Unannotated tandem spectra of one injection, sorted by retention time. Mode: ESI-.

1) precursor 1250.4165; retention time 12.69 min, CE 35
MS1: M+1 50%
	383.2490,3
	455.0010,10
	545.2991,49
	635.1300,3
	677.3018,100
	719.1230,6
	736.8932,7
	963.0818,3
	1023.0576,2

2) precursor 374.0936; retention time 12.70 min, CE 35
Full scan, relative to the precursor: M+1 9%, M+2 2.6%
	190.0537,22
	224.0023,25
	283.9744,41
	311.1278,34
	356.2685,100

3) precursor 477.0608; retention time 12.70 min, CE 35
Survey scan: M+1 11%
	135.0067,23
	162.8983,19
	164.9213,100
	207.0478,3
	267.1751,6
	292.0945,4
	327.3041,5
	357.1996,3
	387.1889,5
	459.1399,3

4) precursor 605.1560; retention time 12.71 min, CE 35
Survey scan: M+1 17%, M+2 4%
	379.1689,4
	397.1549,6
	429.2362,100
	439.2524,8
	457.2728,16
	471.3179,6
	511.2565,7
	529.2813,19
	543.2310,11
	587.2478,49

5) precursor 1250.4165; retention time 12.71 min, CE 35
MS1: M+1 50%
	383.2805,3
	454.8986,12
	545.2343,49
	546.2446,3
	634.8444,4
	677.2564,100
	678.3237,5
	719.0554,8
	737.0860,6
	963.2216,4

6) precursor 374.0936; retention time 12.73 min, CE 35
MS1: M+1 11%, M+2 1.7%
	190.9976,6
	197.8650,40
	207.0545,13
	237.1835,7
	250.3019,20
	273.2787,6
	285.7544,16
	311.2278,100
	338.1668,8
	356.1039,37

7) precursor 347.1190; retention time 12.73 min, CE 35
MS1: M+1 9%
	190.9180,34
	215.0851,11
	245.9680,14
	249.8786,8
	250.9958,11
	275.0721,20
	293.0562,50
	303.1622,21
	310.8902,45
	329.2191,100

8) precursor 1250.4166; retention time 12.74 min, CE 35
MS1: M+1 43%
	454.9989,12
	545.2430,43
	546.3762,3
	634.8202,5
	677.2592,100
	678.3176,7
	718.9814,7
	736.9562,5
	963.2811,4
	1023.1423,2

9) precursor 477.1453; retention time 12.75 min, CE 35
	135.0249,14
	162.8957,11
	165.0262,100

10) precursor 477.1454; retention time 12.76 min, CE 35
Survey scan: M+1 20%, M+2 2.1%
	135.0492,31
	163.0063,7
	165.0603,100
	341.1924,6
	414.3728,2

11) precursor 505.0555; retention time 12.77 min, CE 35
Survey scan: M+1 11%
	163.0107,42
	221.9949,69
	323.0265,30
	324.2352,54
	325.1862,100
	354.9869,28
	404.1346,36
	442.4893,54
	459.0889,31
	486.6692,49

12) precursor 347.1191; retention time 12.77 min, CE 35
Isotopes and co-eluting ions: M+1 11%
	101.1340,8
	149.0494,25
	184.9892,8
	190.9873,23
	220.2177,17
	220.8397,28
	293.1210,18
	302.9738,10
	311.0591,62
	328.9611,100

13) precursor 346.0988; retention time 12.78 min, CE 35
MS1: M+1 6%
	213.1147,3
	245.1779,53
	255.8585,24
	258.0044,8
	273.7526,11
	300.2514,13
	302.1584,100
	328.1697,30

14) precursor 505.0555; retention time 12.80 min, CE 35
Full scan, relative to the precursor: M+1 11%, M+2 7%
	162.9948,81
	178.8542,42
	191.0694,40
	263.1872,40
	323.1507,82
	324.2083,100
	325.0931,66
	331.1371,36
	341.0869,43
	475.5556,48

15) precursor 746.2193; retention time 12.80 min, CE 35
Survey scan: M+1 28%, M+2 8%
	267.9146,23
	403.2693,31
	642.9547,14
	645.3156,100
	685.1050,19
	711.4540,12

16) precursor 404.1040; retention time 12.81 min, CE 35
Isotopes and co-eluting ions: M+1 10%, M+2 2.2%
	241.1422,100
	316.0301,70

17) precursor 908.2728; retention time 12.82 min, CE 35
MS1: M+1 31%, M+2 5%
	565.9965,100
	818.0141,28

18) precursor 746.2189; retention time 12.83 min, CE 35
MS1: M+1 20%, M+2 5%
	530.1124,100

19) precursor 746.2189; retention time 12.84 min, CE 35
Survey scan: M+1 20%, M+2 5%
	243.2618,23
	393.1387,25
	405.2921,100
	582.2421,61
	649.3187,79

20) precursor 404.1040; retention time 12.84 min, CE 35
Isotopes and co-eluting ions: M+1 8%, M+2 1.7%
	242.9329,100
	285.4121,67
	342.1393,57

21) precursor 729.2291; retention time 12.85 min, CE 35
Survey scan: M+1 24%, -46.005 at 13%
	281.8174,27
	339.2060,20
	384.3239,43
	442.2921,24
	447.4439,15
	546.6118,58
	588.2293,40
	605.8170,38
	606.6945,100
	669.0416,18

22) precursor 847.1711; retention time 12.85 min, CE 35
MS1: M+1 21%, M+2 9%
	341.1472,14
	342.1194,4
	503.3454,100
	504.4688,86
	505.1066,5

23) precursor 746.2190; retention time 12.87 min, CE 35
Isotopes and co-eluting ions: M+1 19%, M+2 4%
	700.9142,100

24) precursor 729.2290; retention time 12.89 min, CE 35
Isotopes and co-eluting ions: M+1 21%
	589.4611,100

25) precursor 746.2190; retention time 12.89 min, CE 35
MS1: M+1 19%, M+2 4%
	356.4631,100

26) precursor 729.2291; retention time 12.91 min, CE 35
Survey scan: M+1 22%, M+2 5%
	386.9037,100
	442.8572,56
	545.1142,30
	607.1137,79
	667.4138,21

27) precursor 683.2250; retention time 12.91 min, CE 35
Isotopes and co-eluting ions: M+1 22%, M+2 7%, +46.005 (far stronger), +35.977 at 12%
	341.2239,100

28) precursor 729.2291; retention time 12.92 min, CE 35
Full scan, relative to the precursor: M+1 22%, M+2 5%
	439.8201,42
	712.1577,100

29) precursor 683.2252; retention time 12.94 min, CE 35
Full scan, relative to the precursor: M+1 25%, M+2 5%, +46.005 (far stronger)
	341.2080,100

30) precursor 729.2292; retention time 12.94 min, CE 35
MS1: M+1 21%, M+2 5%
	386.1107,22
	409.9726,19
	684.2469,100
	712.5450,17

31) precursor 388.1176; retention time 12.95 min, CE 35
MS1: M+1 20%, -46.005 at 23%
	341.1524,7
	342.2430,100

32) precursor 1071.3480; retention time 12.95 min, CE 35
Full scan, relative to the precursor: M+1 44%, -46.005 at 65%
	939.9817,100

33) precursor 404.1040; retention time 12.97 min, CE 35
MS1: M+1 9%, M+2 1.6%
	341.0264,100

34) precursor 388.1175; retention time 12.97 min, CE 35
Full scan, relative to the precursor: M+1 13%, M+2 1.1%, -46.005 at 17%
	341.3047,15
	342.2517,100

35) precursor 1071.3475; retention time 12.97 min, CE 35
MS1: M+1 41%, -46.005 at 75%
	760.0546,76
	839.8484,79
	1052.2842,100

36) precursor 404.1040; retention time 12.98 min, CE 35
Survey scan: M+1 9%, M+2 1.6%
	341.4712,66
	343.2131,100

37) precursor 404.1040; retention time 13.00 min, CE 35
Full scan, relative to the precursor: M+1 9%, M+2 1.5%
	242.0822,52
	341.1644,100

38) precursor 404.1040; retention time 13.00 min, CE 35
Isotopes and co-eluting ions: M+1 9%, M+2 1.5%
	241.9403,39
	244.0701,41
	341.2838,49
	343.1177,100

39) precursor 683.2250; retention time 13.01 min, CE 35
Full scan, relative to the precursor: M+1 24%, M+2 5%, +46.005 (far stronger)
	341.1786,100
	342.1757,72

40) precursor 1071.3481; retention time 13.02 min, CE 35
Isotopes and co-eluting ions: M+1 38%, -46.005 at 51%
	820.9381,100
	840.1077,47
	1051.8254,20
	1052.8196,20

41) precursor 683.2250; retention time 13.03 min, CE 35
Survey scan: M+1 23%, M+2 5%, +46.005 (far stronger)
	341.2145,100
	342.2508,99

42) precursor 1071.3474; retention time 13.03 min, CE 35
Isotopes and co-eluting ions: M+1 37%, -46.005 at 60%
	1052.2043,100

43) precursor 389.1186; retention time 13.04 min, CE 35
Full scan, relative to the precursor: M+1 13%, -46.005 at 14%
	341.1325,14
	343.1602,100

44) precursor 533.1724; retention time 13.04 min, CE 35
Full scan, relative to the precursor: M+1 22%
	191.0816,100

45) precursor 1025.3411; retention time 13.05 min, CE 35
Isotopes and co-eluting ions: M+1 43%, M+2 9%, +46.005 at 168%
	1005.6656,100

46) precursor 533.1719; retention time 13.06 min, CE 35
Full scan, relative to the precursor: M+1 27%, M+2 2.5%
	191.1235,100

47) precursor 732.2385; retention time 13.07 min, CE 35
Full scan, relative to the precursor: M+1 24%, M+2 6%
	480.5139,7
	520.9726,24
	711.6331,100
	712.4545,8
	713.2343,20

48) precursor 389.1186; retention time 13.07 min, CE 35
	341.2018,11
	343.1275,100

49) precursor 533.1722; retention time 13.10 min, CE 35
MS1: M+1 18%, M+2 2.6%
	191.0388,100
	192.0038,63

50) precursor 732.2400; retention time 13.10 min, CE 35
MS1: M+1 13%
	712.2440,100
	713.2068,13

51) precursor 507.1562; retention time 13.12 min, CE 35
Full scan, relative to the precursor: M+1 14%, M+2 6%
	333.2205,100

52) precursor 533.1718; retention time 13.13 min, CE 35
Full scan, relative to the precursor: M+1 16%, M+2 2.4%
	191.1626,100
	192.1249,83

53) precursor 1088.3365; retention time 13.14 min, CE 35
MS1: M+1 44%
	383.2764,100
	472.9951,100
	1069.3091,87

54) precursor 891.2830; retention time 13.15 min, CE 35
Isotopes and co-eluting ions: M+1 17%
	560.0883,100
	660.1965,39
	760.4687,23
	872.4247,46

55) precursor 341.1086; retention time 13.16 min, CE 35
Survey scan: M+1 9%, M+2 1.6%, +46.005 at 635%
	101.0125,5
	112.9761,15
	119.0468,13
	130.9021,5
	143.0100,20
	144.0439,7
	160.8793,17
	162.0245,7
	178.8964,100
	180.0182,25

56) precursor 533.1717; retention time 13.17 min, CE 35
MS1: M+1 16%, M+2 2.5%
	191.0354,100
	192.0027,35
	193.0701,46

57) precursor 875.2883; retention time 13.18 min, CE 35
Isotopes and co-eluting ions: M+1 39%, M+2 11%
	371.1921,100

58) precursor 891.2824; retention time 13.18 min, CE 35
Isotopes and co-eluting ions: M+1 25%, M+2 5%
	421.2917,58
	560.1987,33
	708.5197,53
	740.1276,53
	759.8643,27
	872.3579,100

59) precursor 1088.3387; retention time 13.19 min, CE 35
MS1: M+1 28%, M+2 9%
	323.2036,24
	473.1838,35
	1067.8247,100
	1068.5123,77

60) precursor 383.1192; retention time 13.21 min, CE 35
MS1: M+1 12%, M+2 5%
	191.0308,100

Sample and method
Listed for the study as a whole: Petroselinum crispum, blank sample
Mass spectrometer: LTQ-FT (Thermo Fisher Scientific)
Sample: treatment: cultivation shelf grown; tissue: shoot; cultivar: Paramount; organism: Petroselinum crispum
Data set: LC-MS analysis of parsley
